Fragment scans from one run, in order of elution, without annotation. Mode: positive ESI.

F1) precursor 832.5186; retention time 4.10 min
peaks = {766.4456: 12.3, 782.4161: 50.6, 802.5139: 100.0, 832.5257: 9.7}

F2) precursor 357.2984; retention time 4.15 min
peaks = {59.0627: 10.8, 111.0461: 6.6, 143.0700: 40.0, 161.0811: 18.7, 253.1504: 7.1, 274.9799: 6.7, 292.9843: 7.3, 311.1855: 9.4, 316.1889: 7.1, 325.2715: 35.8, 339.2906: 5.8, 339.3378: 14.8, 340.3428: 100.0, 343.2845: 15.3}

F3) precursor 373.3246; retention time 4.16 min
peaks = {129.0591: 26.4, 133.0615: 21.3, 147.0641: 100.0, 171.1009: 4.3, 217.1894: 4.8, 241.1799: 32.6, 259.1888: 70.0, 259.2070: 12.2, 274.2669: 7.2, 324.3080: 7.8, 356.1093: 8.2, 371.3066: 36.1, 371.3200: 81.0, 373.3221: 8.4}

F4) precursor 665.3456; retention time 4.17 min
peaks = {119.0856: 21.6, 133.0636: 21.7, 149.0226: 8.0, 237.1627: 22.9, 241.1786: 6.7, 259.1903: 23.4, 371.3179: 100.0, 388.3500: 9.3, 392.2856: 14.8, 409.2705: 10.0, 409.3308: 13.1, 458.3508: 10.0, 458.4135: 11.4, 665.3494: 41.6}

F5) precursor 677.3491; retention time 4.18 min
peaks = {59.0631: 26.4, 133.0647: 7.9, 237.1656: 19.1, 259.1904: 12.7, 371.3183: 89.8, 392.2802: 5.5, 409.2686: 5.7, 409.3203: 4.8, 458.4087: 5.0, 545.2562: 4.8, 665.3522: 59.7, 665.4550: 8.3, 665.5023: 5.9, 677.3499: 100.0}

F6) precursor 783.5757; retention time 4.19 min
peaks = {163.1131: 4.0, 219.1748: 89.4, 393.2981: 10.5, 413.2675: 5.3, 728.4653: 14.1, 745.4917: 100.0, 783.5777: 6.8}

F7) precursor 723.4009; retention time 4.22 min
peaks = {59.0627: 9.5, 219.1747: 3.7, 301.1425: 25.4, 610.4158: 1.7, 669.4045: 2.1, 669.4901: 34.6, 723.3975: 100.0}

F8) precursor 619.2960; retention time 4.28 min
peaks = {174.1490: 2.3, 239.1495: 2.5, 361.1576: 2.0, 369.2670: 6.2, 430.3917: 30.4, 435.3768: 2.6, 452.3732: 50.4, 563.2335: 4.2, 589.2868: 13.5, 619.2973: 100.0}

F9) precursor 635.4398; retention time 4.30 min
peaks = {59.0626: 26.4, 326.3440: 47.3, 350.2193: 3.4, 350.3426: 83.8, 397.2881: 6.4, 457.2405: 3.5, 457.3129: 7.4, 457.3485: 19.6, 635.4426: 100.0}

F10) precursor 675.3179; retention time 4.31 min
peaks = {184.0727: 50.5, 285.1695: 4.8, 326.3425: 12.6, 350.3430: 22.9, 397.2887: 3.8, 457.3314: 3.9, 457.3515: 5.9, 635.4440: 77.2, 647.3816: 3.8, 647.4508: 9.9, 647.5154: 81.7, 647.5939: 3.6, 675.3246: 100.0}

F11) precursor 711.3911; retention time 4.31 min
peaks = {59.0618: 8.3, 184.0733: 9.1, 326.3499: 4.6, 350.3422: 10.0, 635.4458: 40.8, 647.4295: 4.9, 647.5098: 48.2, 675.3248: 100.0, 675.4456: 8.1, 675.5063: 4.3, 711.3938: 59.1}

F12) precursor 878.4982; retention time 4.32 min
peaks = {184.0733: 7.3, 635.4476: 29.8, 647.4301: 3.8, 647.5193: 33.7, 675.3218: 63.5, 675.4424: 3.6, 675.4952: 6.6, 693.4904: 78.1, 711.3934: 67.8, 711.5275: 5.3, 711.5886: 3.6, 878.5002: 100.0}

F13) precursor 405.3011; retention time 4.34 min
peaks = {57.0724: 4.0, 71.0872: 5.5, 149.0218: 27.3, 321.3165: 9.7, 324.3269: 26.6, 338.2206: 9.2, 338.3405: 100.0, 396.2408: 4.8, 396.2630: 12.2, 396.3082: 5.1, 396.3914: 7.6, 405.3029: 21.8}

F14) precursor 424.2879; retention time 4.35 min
peaks = {239.1448: 30.5, 287.1657: 22.2, 324.3167: 15.0, 324.3330: 17.8, 338.3417: 100.0, 343.2305: 21.5, 399.3437: 17.0, 405.2244: 17.8, 405.3124: 47.4, 405.3380: 15.0, 405.3596: 17.8, 407.3418: 30.5, 416.2772: 37.7, 416.3146: 38.4}

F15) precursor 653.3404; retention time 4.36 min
peaks = {59.0625: 35.7, 239.1516: 33.8, 283.1068: 32.0, 324.3285: 36.7, 338.3442: 100.0, 339.1690: 28.8, 369.1874: 27.6, 399.3419: 28.3, 405.3028: 55.4, 407.3359: 22.6, 416.2735: 30.0, 424.2991: 82.4, 424.3628: 61.4, 597.2833: 22.7}

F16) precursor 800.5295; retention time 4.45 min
peaks = {59.0632: 4.6, 149.0240: 14.3, 391.2878: 19.6, 392.2896: 35.9, 393.2935: 23.6, 495.1755: 13.3, 551.2418: 8.4, 607.2973: 75.4, 624.3260: 16.4, 624.4021: 9.3, 624.4421: 8.9, 624.5187: 36.3, 782.5659: 9.0, 800.5333: 100.0}

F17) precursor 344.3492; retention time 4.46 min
peaks = {305.3152: 7.3, 321.3185: 12.8, 323.3225: 10.0, 327.0783: 8.5, 340.3505: 100.0, 344.3496: 86.3}

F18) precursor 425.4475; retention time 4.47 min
peaks = {88.1131: 10.0, 338.3425: 29.8, 360.3250: 100.0}

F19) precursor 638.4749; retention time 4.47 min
peaks = {301.1416: 55.6, 338.3414: 13.8, 360.3242: 65.5, 394.3009: 9.7, 436.3113: 16.0, 621.3102: 100.0, 638.4791: 4.8}

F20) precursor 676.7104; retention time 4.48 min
peaks = {303.3056: 5.9, 321.3174: 11.9, 322.3188: 4.0, 338.3433: 100.0, 339.3465: 47.2}

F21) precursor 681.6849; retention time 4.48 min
peaks = {303.3084: 5.9, 304.3087: 5.0, 321.3176: 13.0, 322.3218: 9.6, 338.3435: 100.0, 339.3460: 79.5, 344.3504: 31.3, 621.3112: 5.1, 675.6592: 4.9, 675.6854: 11.1, 676.6788: 61.8, 681.6873: 11.1}

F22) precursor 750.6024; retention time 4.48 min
peaks = {338.3445: 15.9, 339.3456: 14.7, 344.3495: 17.5, 360.3254: 100.0, 413.2670: 54.6, 675.6732: 5.7, 676.6827: 20.9, 681.6912: 5.4, 697.6577: 10.4, 750.6101: 7.8}

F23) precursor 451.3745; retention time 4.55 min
peaks = {229.0016: 7.4, 279.1153: 3.8, 335.1790: 5.1, 361.0967: 5.7, 417.1599: 82.8, 427.2573: 18.4, 451.3760: 100.0}

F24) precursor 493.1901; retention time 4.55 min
peaks = {147.0201: 13.1, 147.1169: 8.2, 165.0315: 12.7, 210.9931: 4.3, 223.0522: 6.0, 229.0032: 8.2, 305.0352: 8.4, 361.0974: 14.5, 361.1946: 6.4, 417.1605: 100.0, 473.2233: 33.2, 493.1913: 21.4}

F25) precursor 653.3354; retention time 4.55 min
peaks = {165.0296: 4.2, 223.0535: 11.9, 229.0047: 5.4, 241.0642: 6.7, 305.0352: 6.4, 361.0952: 8.7, 417.1596: 100.0, 473.2238: 28.7, 493.1911: 44.9, 653.3328: 20.1}

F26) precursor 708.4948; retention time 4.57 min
peaks = {88.1126: 33.3, 643.2964: 100.0, 661.3030: 5.5, 679.3647: 64.4, 684.4684: 50.5}

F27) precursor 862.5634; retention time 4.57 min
peaks = {643.2958: 12.5, 679.3680: 8.8, 684.4722: 6.3, 708.4194: 100.0, 862.5716: 17.7}

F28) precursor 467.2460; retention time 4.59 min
peaks = {232.9979: 3.0, 247.0055: 2.5, 247.0245: 1.8, 249.0007: 2.2, 265.0684: 2.7, 311.2806: 3.3, 427.2513: 45.2, 428.3790: 2.6, 445.2470: 7.9, 445.2799: 10.8, 445.3328: 5.1, 445.4006: 16.3, 445.4465: 3.0, 467.2460: 100.0}

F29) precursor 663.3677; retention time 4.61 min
peaks = {215.1436: 6.5, 223.0518: 37.3, 241.0644: 7.2, 271.2065: 13.4, 279.1154: 26.8, 297.1254: 6.5, 335.1772: 9.7, 397.0610: 14.1, 433.1555: 16.5, 453.1249: 56.2, 509.1874: 100.0, 565.2495: 26.7, 621.3131: 97.5, 663.3698: 4.8}

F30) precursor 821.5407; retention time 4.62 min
peaks = {201.1605: 8.6, 219.1764: 8.4, 223.0523: 8.8, 279.1145: 11.3, 433.1516: 12.3, 453.1219: 42.0, 509.1886: 90.2, 565.2452: 25.1, 621.3129: 100.0, 622.3151: 7.7, 663.2667: 7.8, 663.3705: 22.2, 663.4502: 13.0, 786.5007: 9.8}

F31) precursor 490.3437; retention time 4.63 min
peaks = {149.0237: 100.0, 167.0386: 5.7, 275.1646: 12.7, 293.1809: 18.0, 361.2003: 7.6, 417.2491: 8.0, 419.3133: 64.6, 473.3133: 20.3}

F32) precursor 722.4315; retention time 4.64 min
peaks = {102.1286: 17.8, 509.1851: 7.1, 565.2493: 4.6, 621.3123: 75.3, 643.2963: 100.0, 722.4271: 97.9}

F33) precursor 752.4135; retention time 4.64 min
peaks = {132.1385: 27.6, 509.1899: 12.0, 565.2526: 6.5, 621.3132: 100.0, 643.2951: 32.3, 722.4288: 89.2}

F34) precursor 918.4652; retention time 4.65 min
peaks = {207.9977: 5.6, 503.1891: 12.7, 622.3151: 6.0, 623.3179: 7.3, 695.5063: 39.5, 717.4870: 23.1, 815.4694: 5.6, 831.4283: 5.3, 902.4996: 100.0, 918.4677: 32.1}

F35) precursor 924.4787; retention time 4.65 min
peaks = {503.1852: 49.0, 621.3159: 7.3, 622.3130: 16.5, 623.3168: 19.2, 639.3426: 4.9, 640.3395: 7.2, 695.5048: 29.6, 717.4854: 15.0, 831.4239: 11.2, 831.4559: 4.7, 837.4454: 15.6, 902.4979: 100.0, 918.4641: 86.0, 924.4734: 69.8}

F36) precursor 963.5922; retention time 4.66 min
peaks = {503.1861: 15.1, 622.3171: 7.7, 623.3213: 8.6, 647.5078: 7.5, 695.5000: 58.4, 717.4794: 7.6, 831.4279: 8.0, 837.4487: 26.0, 862.4951: 4.7, 902.4996: 54.3, 918.4698: 46.5, 924.4730: 100.0, 963.5924: 18.4}

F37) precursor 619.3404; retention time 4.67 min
peaks = {223.0500: 26.0, 241.0623: 5.4, 279.1151: 5.3, 397.0629: 5.8, 453.1262: 17.6, 509.1870: 100.0}

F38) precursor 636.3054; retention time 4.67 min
peaks = {223.0509: 16.7, 241.0641: 4.4, 279.1115: 4.4, 397.0630: 6.2, 453.1247: 19.1, 509.1825: 100.0}

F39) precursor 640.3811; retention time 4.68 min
peaks = {223.0517: 5.8, 279.1151: 5.8, 280.1184: 7.1, 336.1815: 8.9, 337.1846: 7.5, 454.1277: 10.0, 455.1299: 12.1, 509.1876: 9.6, 510.1900: 27.6, 511.1923: 42.0, 566.2530: 16.5, 567.2550: 48.2, 622.3181: 12.0, 623.3181: 100.0}

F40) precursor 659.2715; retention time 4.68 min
peaks = {223.0516: 16.4, 224.0551: 14.2, 279.1156: 11.3, 280.1182: 13.1, 281.1204: 8.4, 453.1225: 10.0, 454.1275: 28.0, 455.1311: 34.7, 510.1907: 50.0, 511.1940: 97.4, 566.2542: 9.0, 567.2584: 38.3, 623.3203: 100.0, 659.2689: 86.2}

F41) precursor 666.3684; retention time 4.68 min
peaks = {454.1301: 7.0, 455.1316: 8.1, 510.1884: 16.1, 511.1929: 31.6, 567.2556: 11.8, 621.3106: 28.3, 623.3176: 39.4, 659.2688: 100.0, 666.3712: 60.6}

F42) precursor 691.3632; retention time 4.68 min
peaks = {71.0618: 10.5, 454.1243: 4.7, 455.1279: 5.5, 509.1828: 5.1, 510.1918: 10.8, 511.1936: 24.8, 565.2525: 4.4, 567.2521: 8.9, 621.3145: 46.0, 623.3210: 31.5, 659.2670: 100.0, 666.3643: 98.6, 691.3641: 19.4}

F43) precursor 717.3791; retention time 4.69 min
peaks = {97.0760: 4.2, 579.5354: 11.4, 580.5399: 8.7, 621.3167: 11.1, 623.3114: 4.5, 659.2679: 11.3, 666.3716: 15.1, 691.3668: 6.0, 694.3976: 47.7, 695.4052: 26.3, 695.5056: 100.0}

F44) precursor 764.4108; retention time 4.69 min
peaks = {143.1533: 9.5, 144.1380: 5.0, 509.1914: 5.2, 565.2527: 6.3, 579.5347: 13.9, 580.5396: 7.2, 621.3122: 55.2, 659.2756: 12.6, 663.3279: 4.9, 666.3729: 12.1, 694.4031: 38.2, 695.4031: 27.8, 695.5044: 100.0, 717.3875: 11.2}

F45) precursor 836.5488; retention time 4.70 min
peaks = {361.2752: 7.2, 509.1882: 9.0, 565.2532: 11.0, 579.5427: 12.7, 621.3090: 80.0, 651.5337: 21.8, 659.2728: 10.7, 666.3688: 13.0, 694.4002: 33.6, 695.4039: 22.1, 695.5043: 100.0, 717.3726: 7.3, 764.4160: 8.2, 836.5579: 14.9}

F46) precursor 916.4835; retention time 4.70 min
peaks = {509.1875: 4.7, 565.2488: 6.8, 621.3126: 100.0, 638.3377: 55.5, 651.5386: 11.7, 694.4012: 12.2, 695.4045: 7.2, 695.5052: 27.1, 836.5551: 12.5}

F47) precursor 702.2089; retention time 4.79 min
peaks = {223.0544: 26.6, 279.1148: 16.0, 355.0711: 18.3, 371.1033: 21.6, 429.0896: 13.9, 433.1545: 11.1, 445.1209: 14.9, 453.1246: 36.0, 509.1858: 84.4, 565.2507: 27.9, 621.3113: 100.0, 643.2961: 11.3, 644.2971: 10.0, 702.2186: 38.1}

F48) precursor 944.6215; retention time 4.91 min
peaks = {441.2961: 92.8, 944.6172: 100.0}

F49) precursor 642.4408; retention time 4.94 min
peaks = {325.3117: 10.0, 449.3453: 8.7, 458.4198: 100.0, 625.4094: 11.4}

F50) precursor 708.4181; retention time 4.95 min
peaks = {88.1129: 21.2, 458.4231: 7.8, 625.4035: 2.6, 643.2952: 48.0, 683.4744: 8.3, 708.4188: 100.0}

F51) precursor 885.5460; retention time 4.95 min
peaks = {643.2932: 28.7, 683.4705: 4.8, 700.5269: 9.5, 708.4197: 100.0, 885.5398: 17.3}

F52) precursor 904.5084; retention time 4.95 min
peaks = {207.9985: 6.5, 458.4230: 4.6, 643.2933: 27.8, 698.5244: 6.7, 700.5294: 24.1, 708.4191: 95.3, 719.5005: 8.9, 885.5391: 25.4, 904.5150: 100.0}

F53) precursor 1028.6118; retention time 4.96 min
peaks = {207.9978: 5.7, 621.3099: 25.0, 638.3400: 9.6, 643.2925: 14.0, 700.5308: 9.3, 708.4166: 55.4, 719.5038: 12.6, 885.5492: 13.8, 904.5172: 100.0}

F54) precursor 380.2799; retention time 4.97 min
peaks = {102.1279: 19.8, 284.2968: 11.0, 354.3747: 100.0}

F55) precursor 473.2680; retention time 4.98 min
peaks = {59.0635: 12.9, 284.2962: 9.1, 354.3744: 100.0, 380.2757: 5.2, 473.2678: 19.2}

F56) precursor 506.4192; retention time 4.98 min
peaks = {88.1123: 12.7, 284.2957: 4.9, 354.3766: 100.0, 380.2724: 8.2, 473.2696: 39.1, 473.3470: 13.7, 473.3978: 5.5, 473.4292: 8.3}

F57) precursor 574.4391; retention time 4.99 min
peaks = {149.0230: 51.4, 205.0868: 38.3, 279.1593: 100.0, 284.2954: 4.2, 354.3742: 51.1, 473.2622: 15.6, 473.2946: 5.2, 473.3367: 5.0, 506.4236: 15.5}

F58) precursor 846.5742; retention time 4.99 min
peaks = {149.0239: 45.3, 205.0865: 44.4, 279.1603: 100.0, 354.3744: 39.0, 414.2680: 9.4, 456.3126: 5.3, 473.2671: 20.3, 473.3366: 5.0, 506.4081: 6.0, 506.4334: 8.3, 574.3553: 5.5, 574.4345: 15.0, 574.5015: 10.1, 846.5717: 89.0}

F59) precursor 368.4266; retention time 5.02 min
peaks = {301.1406: 100.0, 351.2388: 4.3, 353.3581: 16.5, 368.4260: 71.3}

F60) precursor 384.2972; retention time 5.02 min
peaks = {301.1415: 66.1, 302.1454: 5.8, 353.3599: 16.4, 367.2686: 9.1, 368.2776: 6.0, 368.3705: 6.0, 368.4227: 100.0}

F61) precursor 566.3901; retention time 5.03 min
peaks = {133.0649: 34.3, 149.0231: 96.2, 167.0350: 19.2, 279.1672: 15.7, 301.1402: 7.6, 368.4243: 21.2, 391.2893: 100.0, 399.2817: 22.1, 399.3062: 24.5, 480.2455: 14.4, 480.3957: 37.5, 480.4235: 8.7, 520.3399: 9.3, 520.4285: 38.8}

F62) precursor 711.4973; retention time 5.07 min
peaks = {59.0627: 6.7, 184.0733: 57.0, 301.1416: 17.7, 455.3164: 6.8, 478.3907: 6.1, 675.4242: 10.3, 675.5455: 100.0}

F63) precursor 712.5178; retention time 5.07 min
peaks = {59.0624: 4.3, 184.0725: 23.8, 301.1417: 11.3, 455.3183: 6.5, 478.3862: 6.1, 523.4726: 6.5, 675.5394: 100.0}

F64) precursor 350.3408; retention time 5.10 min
peaks = {149.0229: 39.4, 279.1536: 4.3, 337.2266: 4.4, 340.3603: 100.0, 350.3432: 30.8}

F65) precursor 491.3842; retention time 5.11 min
peaks = {59.0630: 47.5, 149.0226: 14.0, 275.1663: 4.0, 289.1874: 5.7, 337.2187: 5.5, 340.3610: 36.3, 350.3417: 19.8, 417.1609: 13.0, 433.3358: 48.2, 433.4023: 6.8, 449.3408: 100.0}

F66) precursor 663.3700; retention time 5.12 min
peaks = {59.0611: 22.4, 149.0216: 16.4, 275.1615: 8.0, 337.2102: 8.9, 340.3586: 56.2, 350.3488: 35.5, 417.1613: 19.0, 433.2130: 5.8, 433.3316: 75.4, 449.3437: 100.0, 491.2873: 13.3, 491.3911: 45.0, 491.4553: 8.4, 663.3770: 28.1}

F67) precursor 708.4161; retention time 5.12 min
peaks = {88.1126: 26.2, 149.0234: 1.4, 307.1916: 1.1, 340.3540: 6.4, 350.3417: 3.4, 416.2155: 1.1, 417.1665: 1.8, 433.3351: 9.2, 449.3384: 17.7, 491.3986: 5.7, 663.3802: 5.1, 663.4727: 11.0, 663.5399: 1.5, 708.4207: 100.0}

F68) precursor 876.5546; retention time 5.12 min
peaks = {184.0728: 23.0, 433.3324: 1.7, 449.3381: 3.3, 599.5043: 3.9, 663.4850: 3.0, 708.4162: 36.2, 802.5347: 14.9, 876.5573: 100.0}

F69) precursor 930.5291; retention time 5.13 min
peaks = {184.0728: 9.8, 207.9977: 6.2, 599.5074: 3.4, 708.4179: 14.8, 745.5174: 9.8, 802.5401: 6.2, 876.5594: 73.4, 930.5311: 100.0}

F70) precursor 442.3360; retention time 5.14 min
peaks = {149.0235: 100.0, 167.0352: 13.3, 279.1585: 5.7, 391.2826: 28.2, 391.3339: 4.4, 425.3114: 8.7}

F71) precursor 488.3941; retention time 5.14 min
peaks = {149.0239: 100.0, 167.0331: 12.9, 279.1585: 10.3, 327.2530: 9.5, 391.2814: 39.8, 408.3283: 8.1, 408.3830: 9.5, 425.3123: 15.6, 442.2890: 4.2, 442.3179: 4.7, 442.3459: 16.9}

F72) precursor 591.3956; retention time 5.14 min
peaks = {59.0637: 19.4, 149.0242: 100.0, 279.1586: 24.9, 327.2527: 61.0, 391.2803: 30.1, 391.2929: 36.3, 425.3253: 15.6, 442.2954: 24.1, 442.3282: 15.0, 442.3541: 19.7, 488.3123: 21.7, 533.3357: 12.3, 533.3582: 20.3, 591.3976: 16.2}

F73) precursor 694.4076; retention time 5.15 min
peaks = {184.0733: 38.2, 579.5386: 6.5, 623.5060: 19.2, 678.5099: 100.0}

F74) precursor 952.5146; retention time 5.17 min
peaks = {623.5049: 100.0, 697.5212: 20.6, 852.5611: 18.7, 865.4759: 10.2, 882.5293: 21.8, 883.5377: 15.2, 900.5662: 24.7, 952.5121: 54.5}

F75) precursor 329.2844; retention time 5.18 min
peaks = {59.0605: 18.3, 59.0687: 7.3, 98.9828: 22.2, 119.0834: 13.9, 128.0589: 7.2, 133.0659: 11.0, 145.0991: 32.6, 157.1039: 100.0, 159.1203: 4.0, 161.1000: 36.4, 176.9912: 8.5, 329.2809: 78.0}

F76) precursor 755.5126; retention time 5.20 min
peaks = {184.0728: 8.6, 540.4738: 15.0, 664.4688: 21.8, 678.5079: 10.1, 723.5403: 100.0, 736.5297: 48.7}

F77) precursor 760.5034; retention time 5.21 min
peaks = {184.0729: 36.8, 540.4807: 10.6, 575.5118: 12.4, 592.4551: 4.7, 619.4728: 14.5, 664.4690: 19.9, 678.5064: 8.5, 702.5650: 38.4, 723.5368: 100.0, 736.5313: 41.7, 755.5255: 66.2, 760.5064: 31.6}

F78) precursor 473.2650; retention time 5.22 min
peaks = {59.0628: 100.0, 127.0886: 6.0, 172.1504: 9.3, 473.2675: 90.6}

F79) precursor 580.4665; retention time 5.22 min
peaks = {59.0628: 29.0, 133.0632: 6.4, 301.1413: 100.0, 302.1467: 95.3, 413.3050: 22.5, 473.2609: 57.4, 473.3436: 12.4, 473.4283: 10.3, 545.4916: 4.8, 563.3067: 4.5, 563.3475: 8.7, 563.4698: 6.8}

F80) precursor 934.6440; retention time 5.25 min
peaks = {723.5379: 100.0, 908.5486: 70.4, 934.6443: 17.8}

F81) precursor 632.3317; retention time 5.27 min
peaks = {159.0213: 8.4, 159.0805: 37.6, 163.1119: 17.7, 177.0918: 10.1, 215.0818: 9.6, 253.1200: 6.6, 443.3206: 7.9, 523.2651: 100.0, 577.3939: 16.6, 594.4069: 9.6, 594.4304: 8.8, 594.4540: 21.3, 594.4756: 9.6, 594.5249: 7.1}

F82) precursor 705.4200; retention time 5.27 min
peaks = {159.0806: 16.0, 163.1102: 28.1, 179.1072: 8.2, 184.0725: 78.8, 185.0780: 11.8, 215.0839: 6.9, 219.1744: 23.4, 443.3307: 7.1, 523.2633: 100.0, 594.4187: 18.5, 594.4576: 21.1, 632.3431: 26.5, 688.3933: 11.1, 705.4156: 9.2}

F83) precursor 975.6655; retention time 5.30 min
peaks = {649.5215: 24.6, 699.5348: 100.0, 884.5426: 62.5, 909.5540: 4.5, 926.4978: 6.3, 975.6694: 37.0}

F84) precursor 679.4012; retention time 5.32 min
peaks = {59.0625: 11.8, 119.0854: 5.7, 621.3450: 13.1, 653.4429: 100.0, 670.4705: 35.9}

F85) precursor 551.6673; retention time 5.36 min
peaks = {59.0631: 24.8, 149.0226: 89.8, 167.0333: 6.4, 268.2549: 4.1, 279.0912: 7.8, 289.1795: 10.2, 307.1925: 20.0, 349.3443: 9.5, 366.2626: 19.6, 366.3700: 65.9, 447.2993: 8.4, 447.3455: 100.0}

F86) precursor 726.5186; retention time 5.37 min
peaks = {184.0732: 46.5, 653.4470: 16.0, 689.5620: 100.0, 726.5123: 24.3}

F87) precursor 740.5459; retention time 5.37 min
peaks = {88.1125: 13.3, 184.0739: 18.1, 653.4386: 17.0, 689.5599: 100.0, 726.5177: 45.0, 740.5472: 74.4}

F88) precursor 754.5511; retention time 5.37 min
peaks = {184.0733: 34.9, 653.4379: 10.9, 689.5593: 69.4, 726.5211: 29.9, 740.5459: 86.0, 754.5444: 100.0}

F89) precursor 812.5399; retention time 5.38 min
peaks = {339.2906: 9.3, 623.5051: 18.1, 625.5215: 100.0, 627.5256: 17.8, 669.4891: 37.9, 671.4941: 5.0, 754.5365: 13.6, 800.5209: 12.8, 810.5269: 93.3, 812.5323: 37.5}

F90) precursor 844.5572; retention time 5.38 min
peaks = {339.2872: 5.7, 623.5062: 35.2, 625.5194: 83.8, 627.5280: 41.8, 669.4940: 30.3, 671.4995: 13.3, 754.5498: 17.9, 800.5303: 9.0, 810.5200: 100.0, 812.5298: 58.8, 844.5566: 19.3}

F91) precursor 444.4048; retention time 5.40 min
peaks = {165.0897: 20.0, 203.1267: 8.6, 352.3595: 18.6, 427.3806: 9.8, 429.3736: 100.0}

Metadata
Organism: Mus musculus
Material: retinal tissue
Genotype: wild type
Time: 1 year old
Study: Metabolomics Workbench ST000682 - GNPS - Retinal tissue knockout to study efflux of cholesterol (AGCA1/G1 double KO - TY and LysM cre) - part II
Keywords: Metabolomics Workbench, ST000682, MS analysis
MassIVE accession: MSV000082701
